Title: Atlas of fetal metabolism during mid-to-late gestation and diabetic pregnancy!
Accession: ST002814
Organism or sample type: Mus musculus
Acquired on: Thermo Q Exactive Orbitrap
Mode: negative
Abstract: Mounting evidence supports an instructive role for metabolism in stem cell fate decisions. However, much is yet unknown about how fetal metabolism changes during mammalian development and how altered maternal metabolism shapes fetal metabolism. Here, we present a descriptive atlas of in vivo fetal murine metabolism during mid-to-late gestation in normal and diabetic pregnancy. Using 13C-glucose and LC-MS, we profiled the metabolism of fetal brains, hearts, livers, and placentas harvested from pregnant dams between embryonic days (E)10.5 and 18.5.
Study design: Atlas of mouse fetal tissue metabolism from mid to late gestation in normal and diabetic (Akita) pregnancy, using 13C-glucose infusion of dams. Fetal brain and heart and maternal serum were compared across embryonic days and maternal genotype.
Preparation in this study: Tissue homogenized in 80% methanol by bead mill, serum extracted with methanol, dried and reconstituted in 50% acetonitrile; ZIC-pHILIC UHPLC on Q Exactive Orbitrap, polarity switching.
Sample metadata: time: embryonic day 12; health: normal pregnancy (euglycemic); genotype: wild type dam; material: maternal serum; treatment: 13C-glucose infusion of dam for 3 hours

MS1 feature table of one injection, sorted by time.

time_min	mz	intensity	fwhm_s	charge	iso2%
17.68	604.760	1.1e4	40	-	-
17.68	237.931	1.0e4	68	-	-
17.74	300.915	3.6e4	133	-	-
17.74	382.862	2.2e4	61	-	-
17.74	429.836	1.8e4	50	-	-
17.74	498.796	1.7e4	68	-	-
17.74	335.881	1.5e4	68	-	-
17.74	450.829	1.5e4	40	-	-
17.74	368.867	1.5e4	50	-	-
17.74	432.858	1.3e4	36	-	-
17.74	318.887	1.1e4	29	-	-
17.80	162.959	1.5e5	43	-	-
17.80	266.928	7.1e4	93	-	-
17.80	272.921	6.0e4	83	-	-
17.80	316.891	3.3e4	293	-	-
17.80	476.816	2.2e4	186	-	-
17.80	366.887	2.0e4	79	-	-
17.80	370.871	1.5e4	72	-	-
17.80	378.884	1.2e4	47	-	-
17.80	582.778	1.1e4	36	-	-
17.80	449.833	1.0e4	32	-	-
17.86	426.853	3.0e4	97	-	-
17.86	448.835	2.6e4	68	-	-
17.86	330.879	1.9e4	65	-	-
17.86	454.835	1.8e4	296	-	-
17.86	277.923	1.6e4	58	-	-
17.86	393.955	1.6e4	76	-	-
17.86	548.792	1.4e4	86	-	-
17.86	417.974	1.2e4	93	-	-
17.92	200.956	1.2e5	306	-	-
17.92	312.913	9.7e4	79	-	-
17.92	182.895	6.9e4	22	-	-
17.92	264.907	3.7e4	86	-	-
17.92	323.873	2.4e4	83	-	-
17.92	373.851	1.4e4	79	-	-
17.92	418.846	1.3e4	58	-	-
17.92	409.843	1.2e4	97	-	-
17.92	526.813	1.1e4	72	-	-
17.98	290.887	1.8e4	108	-	-
17.98	268.923	1.7e4	54	-	-
17.98	365.864	1.6e4	61	-	-
18.04	377.981	3.8e4	126	-	-
18.04	460.841	3.4e4	227	-	-
18.04	482.822	2.7e4	104	-	-
18.04	292.907	1.7e4	93	-	-
18.04	339.869	1.2e4	164	-	-
18.04	360.886	1.2e4	189	-	-
18.04	385.860	1.1e4	61	-	-
18.10	442.829	2.7e4	126	-	-
18.10	146.964	2.5e4	143	-	-
18.10	343.869	1.9e4	93	-	-
18.10	94.969	1.8e4	72	-	-
18.10	96.987	1.4e4	189	-	-
18.16	234.944	6.0e4	310	-	-
18.16	103.997	2.1e4	324	-	-
18.16	542.788	1.8e4	115	-	-
18.16	178.902	1.1e4	268	-	-
18.16	386.861	1.0e4	178	-	-
18.22	182.946	1.7e4	47	-	-
18.22	426.833	1.4e4	50	-	-
18.22	486.819	1.0e4	168	-	-
18.28	342.871	3.2e4	164	-	-
18.28	397.836	1.0e4	115	-	-
18.34	224.914	5.1e4	178	-	-
18.34	420.848	1.9e4	175	-	-
18.34	536.781	1.7e4	316	-	-
18.34	378.857	1.5e4	226	-	-
18.40	182.937	7.7e4	25	-	-
18.40	260.922	2.9e4	262	-	-
18.46	376.859	8.3e4	313	-	-
18.46	320.889	3.0e4	196	-	-
18.46	329.029	1.1e4	313	-	-
18.46	329.876	1.0e4	90	-	-
18.52	183.027	7.3e4	22	-	-
18.58	182.989	8.8e4	50	-	-
18.58	294.910	7.5e4	306	-	-
18.58	392.833	2.0e4	310	-	-
18.64	182.899	5.3e4	29	-	-
18.64	276.900	4.2e4	313	-	-
18.64	185.028	2.1e4	43	-	-
18.64	182.998	1.8e4	111	-	-
18.70	158.942	4.7e4	316	-	-
18.70	118.950	3.1e4	316	-	-
18.76	116.927	9.5e4	296	-	-
18.76	183.029	6.8e4	32	-	-
18.76	194.904	5.9e4	290	-	-
18.76	311.167	1.7e4	276	-	-
18.76	95.003	1.7e4	122	-	-
18.82	520.807	3.7e4	271	-	-
18.82	184.989	2.6e4	46	-	-
18.82	234.956	1.3e4	303	-	-
18.82	238.890	1.1e4	147	-	-
18.88	169.085	1.1e4	144	-	-
18.94	375.855	1.1e4	76	-	-
18.99	356.865	1.2e4	292	-	-
19.05	182.896	7.2e4	25	-	-
19.05	182.955	7.1e4	111	-	-
19.05	377.858	1.4e4	316	-	-
19.11	438.859	2.0e4	241	-	-
19.24	94.967	1.2e4	132	-	-
